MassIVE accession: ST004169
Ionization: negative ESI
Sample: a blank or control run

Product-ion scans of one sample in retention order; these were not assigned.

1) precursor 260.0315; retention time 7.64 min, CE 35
weak: 206.0092
strong: 217.0255
very strong: 190.0144

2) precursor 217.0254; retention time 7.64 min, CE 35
strong: 217.0254
very strong: 190.0143

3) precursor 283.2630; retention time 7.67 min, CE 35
weak: 190.0147; 229.0262; 256.0368
very strong: 283.2630

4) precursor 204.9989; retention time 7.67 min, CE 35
weak: 121.9980; 166.0528
medium: 89.9970; 90.0082; 102.0082; 117.0080; 161.9931; 177.9886
strong: 178.0142
very strong: 133.9980; 149.9929

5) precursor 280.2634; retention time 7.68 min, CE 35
weak: 182.0090; 190.0141; 198.0406; 199.0240; 202.0132; 209.0068; 210.0053; 211.0235; 217.0249; 218.0096; 238.0346; 253.0104; 263.0042; 263.2376
medium: 166.0529; 185.0093
very strong: 58.0284; 280.2630

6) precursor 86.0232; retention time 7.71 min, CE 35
weak: 59.0123
very strong: 86.0232

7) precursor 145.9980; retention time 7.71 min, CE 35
medium: 102.0082
strong: 145.9981
very strong: 65.9970

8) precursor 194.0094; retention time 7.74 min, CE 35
weak: 166.0140
strong: 102.0082
very strong: 65.9970; 194.0094

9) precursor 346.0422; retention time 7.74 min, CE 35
weak: 180.0300; 260.0317
medium: 205.0252; 286.0105; 319.0319
strong: 190.0143; 206.0094
very strong: 276.0262

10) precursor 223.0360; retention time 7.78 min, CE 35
weak: 196.0251
medium: 126.0082; 168.0300
strong: 153.0191; 206.0094; 223.0362
very strong: 180.0301

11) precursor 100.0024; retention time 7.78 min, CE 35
weak: 56.9943; 58.0285; 82.0286
very strong: 72.9916; 100.0025

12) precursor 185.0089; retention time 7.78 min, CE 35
weak: 60.9915; 89.0127; 90.0082; 109.9402; 115.0113; 118.0034; 157.0142
medium: 130.0032; 141.0190; 141.0904; 142.0031
strong: 65.0130; 65.9970; 102.0082; 114.0082; 135.9435; 157.9981
very strong: 185.0090

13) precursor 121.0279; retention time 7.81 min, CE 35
weak: 76.0380; 79.9559; 93.0332; 94.9913
medium: 94.0284
strong: 65.9970
very strong: 121.0280

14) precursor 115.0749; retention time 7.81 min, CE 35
weak: 71.0122; 72.0439; 74.0232; 89.0130; 98.0232
medium: 59.0124; 97.0280
very strong: 71.0487; 115.0749

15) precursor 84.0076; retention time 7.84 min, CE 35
strong: 78.3168
very strong: 84.0077

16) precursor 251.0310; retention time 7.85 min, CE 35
weak: 126.0081; 180.0040; 181.0328; 214.9256
medium: 153.0191; 165.0193; 181.0068; 208.0255; 251.0313
strong: 206.0094
very strong: 180.0301

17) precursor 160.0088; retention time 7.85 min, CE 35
medium: 59.0123; 77.0129; 85.0279; 87.0071; 102.0082; 116.0491; 118.0033; 128.0114; 130.0498; 133.0138; 133.0643
strong: 89.0130; 105.0079
very strong: 65.0130; 65.9970; 90.0082; 117.0192; 133.0028

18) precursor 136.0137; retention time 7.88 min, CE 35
medium: 93.0080; 109.0028
strong: 109.9405
very strong: 65.0130; 65.9970; 136.0137

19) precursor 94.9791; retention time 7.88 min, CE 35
very strong: 76.9685; 94.9791

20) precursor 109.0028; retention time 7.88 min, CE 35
weak: 64.0053
medium: 81.9919; 109.0028
very strong: 65.0131; 65.9970

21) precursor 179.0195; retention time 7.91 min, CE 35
weak: 126.0086; 161.9931
medium: 93.0079; 108.0188; 152.0088; 179.0220
very strong: 65.0131; 65.9971; 109.0028; 136.0137

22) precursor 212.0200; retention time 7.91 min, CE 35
weak: 65.9968; 118.0031; 142.0030
medium: 88.0051; 114.0082; 169.0143
strong: 139.0160; 212.0200
very strong: 185.0090

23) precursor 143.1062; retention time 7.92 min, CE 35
weak: 59.0125; 71.0121; 71.0486; 73.0280; 81.0329; 83.0488; 89.0129; 97.0645; 100.0750; 115.0383; 115.0861; 116.0240; 117.0079
medium: 99.0436; 99.0799; 100.0025; 125.0593
very strong: 143.1061

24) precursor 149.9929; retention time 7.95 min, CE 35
medium: 97.9868; 121.9982
very strong: 106.0032; 149.9928

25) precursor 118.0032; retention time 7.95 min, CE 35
weak: 80.0988
medium: 65.9971
very strong: 118.0032

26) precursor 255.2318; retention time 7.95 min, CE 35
very strong: 255.2319

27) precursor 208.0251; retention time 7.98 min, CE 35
weak: 165.0193; 181.0142; 190.0149; 206.0094
medium: 126.0082; 153.0191; 180.0300
strong: 179.0222
very strong: 208.0251

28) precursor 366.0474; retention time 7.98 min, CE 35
weak: 165.0193; 179.0218; 185.0092; 268.0363; 278.0212; 305.0314; 339.0369
medium: 190.0143; 205.0253; 206.0092; 246.0522; 321.0262
strong: 322.0586; 323.0422; 349.0213
very strong: 180.0301; 295.0473; 366.0479

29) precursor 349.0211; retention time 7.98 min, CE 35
weak: 206.0096
medium: 157.0141; 190.0143; 266.0211; 293.0318; 321.0262
strong: 294.0154; 349.0198
very strong: 165.0192

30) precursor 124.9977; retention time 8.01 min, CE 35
weak: 53.0356; 66.9025; 81.0080
very strong: 124.9978

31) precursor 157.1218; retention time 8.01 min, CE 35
weak: 90.9699; 113.0955
medium: 113.0592; 130.0032
strong: 102.0082
very strong: 157.1219

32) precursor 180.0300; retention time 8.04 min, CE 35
weak: 65.0130; 65.9970; 66.0164; 67.0004; 109.0029; 110.0065; 136.0139; 136.9978; 137.0171; 153.0194
medium: 126.0083
very strong: 180.0301

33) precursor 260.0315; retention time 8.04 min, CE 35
weak: 206.0097
strong: 217.0255
very strong: 190.0144

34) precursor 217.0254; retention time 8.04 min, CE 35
strong: 217.0255
very strong: 190.0144

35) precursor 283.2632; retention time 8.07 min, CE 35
weak: 166.0531; 190.0142; 256.0365
very strong: 283.2629

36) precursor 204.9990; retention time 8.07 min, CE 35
weak: 121.9981
medium: 89.9969; 90.0082; 102.0082; 117.0080; 161.9931; 177.9886
strong: 178.0142
very strong: 133.9980; 149.9929

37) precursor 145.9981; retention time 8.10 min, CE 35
medium: 102.0082
strong: 145.9980
very strong: 65.9970

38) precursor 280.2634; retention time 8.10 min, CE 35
weak: 180.0297; 198.0409; 202.0150; 211.0255; 217.0252; 218.0098; 237.0037; 237.0248; 238.0359; 253.0117; 263.0053; 263.2374
medium: 166.0533; 185.0087; 190.0141
very strong: 58.0284; 280.2638

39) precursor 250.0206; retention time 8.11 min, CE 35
weak: 102.0080; 108.0187; 136.0136; 152.0087; 168.0302
medium: 93.0079; 109.0028; 136.9978; 166.0530; 196.0251; 206.0098; 207.0146; 207.0412; 222.0523
very strong: 180.0038; 180.0294

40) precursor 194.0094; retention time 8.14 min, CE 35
weak: 142.0031; 166.0146
strong: 102.0083
very strong: 65.9971; 194.0094

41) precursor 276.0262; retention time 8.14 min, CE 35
weak: 102.0081; 181.0140; 194.0094; 249.0159
medium: 178.0145; 180.0300; 190.0146; 205.0256; 276.0272
very strong: 206.0096

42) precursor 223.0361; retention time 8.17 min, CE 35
weak: 179.0224; 196.0250
medium: 126.0082; 168.0303
strong: 153.0191; 206.0095; 223.0363
very strong: 180.0301

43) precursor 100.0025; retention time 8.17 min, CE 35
weak: 56.9944; 60.9916
very strong: 72.9916; 100.0025

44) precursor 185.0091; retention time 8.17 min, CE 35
weak: 60.9917; 109.9402; 118.0031; 122.9658; 123.0799; 142.0225; 157.0138
medium: 65.9970; 130.0032; 141.0191; 141.0906; 142.0032
strong: 65.0130; 102.0082; 114.0082; 135.9435; 157.9981
very strong: 185.0090

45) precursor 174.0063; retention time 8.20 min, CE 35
medium: 65.9969; 78.9575; 88.0056; 90.9701; 98.9740; 118.0028; 121.0029; 140.0114; 145.9978; 148.0137; 156.9427
strong: 114.0081; 128.0114; 152.0114; 155.9454; 164.0118
very strong: 102.0083; 160.0089

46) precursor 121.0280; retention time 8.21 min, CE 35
weak: 67.0003; 79.9560; 94.9915
medium: 93.0333; 94.0283
strong: 65.9971
very strong: 121.0281

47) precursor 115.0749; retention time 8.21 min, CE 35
weak: 71.0123; 72.0439; 72.0520; 73.0392; 74.0232; 87.0548; 89.0132; 98.0233
medium: 59.0124; 97.0279
very strong: 71.0487; 115.0749

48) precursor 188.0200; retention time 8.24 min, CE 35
weak: 89.9969; 109.0026; 117.0190; 125.0958; 139.9365; 160.0253
medium: 65.0131; 65.9970; 89.0130; 90.0083; 117.0079; 144.0188; 145.0141; 160.0139
very strong: 118.0032; 161.0091

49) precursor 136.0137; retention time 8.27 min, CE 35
medium: 93.0079; 109.0027
strong: 109.9405
very strong: 65.0131; 65.9971; 136.0137

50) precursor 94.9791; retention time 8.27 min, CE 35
very strong: 76.9685; 94.9791

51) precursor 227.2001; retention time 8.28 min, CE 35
weak: 102.0079; 128.0238; 128.9385; 135.0295; 137.9387; 156.0301; 157.0139; 157.9982; 172.0138; 172.9970; 184.0259; 198.0168; 199.0246; 209.0092
medium: 183.0291; 200.0070; 201.0043
very strong: 227.2007

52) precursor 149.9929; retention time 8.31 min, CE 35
weak: 97.9868
medium: 121.9984
very strong: 106.0032; 149.9928

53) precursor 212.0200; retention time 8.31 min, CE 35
weak: 65.9969; 118.0032; 142.0031; 145.0140
medium: 88.0050; 114.0081; 139.0160; 169.0142
strong: 212.0201
very strong: 185.0090

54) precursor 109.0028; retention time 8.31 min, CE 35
weak: 64.0052
medium: 81.9919; 109.0028
very strong: 65.0130; 65.9970

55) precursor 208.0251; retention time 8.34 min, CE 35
weak: 165.0192; 181.0139; 190.0146; 206.0091
medium: 126.0081; 153.0190; 180.0300
strong: 179.0222
very strong: 208.0251

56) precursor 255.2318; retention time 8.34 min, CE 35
weak: 184.0250
very strong: 255.2318

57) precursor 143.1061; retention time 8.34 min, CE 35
weak: 59.0124; 65.9969; 71.0486; 73.0280; 74.0231; 89.0129; 97.0643; 100.0753; 101.0705; 115.0384; 115.0860; 116.0241; 125.0592
medium: 83.0487; 99.0436; 99.0801; 100.0024
very strong: 143.1061

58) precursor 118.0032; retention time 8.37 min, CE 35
weak: 50.9394; 74.0313
medium: 65.9970
very strong: 118.0032

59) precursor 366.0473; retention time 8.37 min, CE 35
weak: 153.0187; 165.0191; 185.0096; 268.0364; 278.0209; 305.0318; 324.0265
medium: 190.0138; 205.0255; 206.0094; 246.0522; 321.0271
strong: 322.0587; 323.0421; 349.0214
very strong: 180.0301; 295.0472; 366.0478

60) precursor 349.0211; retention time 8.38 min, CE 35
weak: 206.0094
medium: 157.0141; 190.0142; 266.0208; 293.0320; 321.0263
strong: 294.0155; 349.0204
very strong: 165.0192
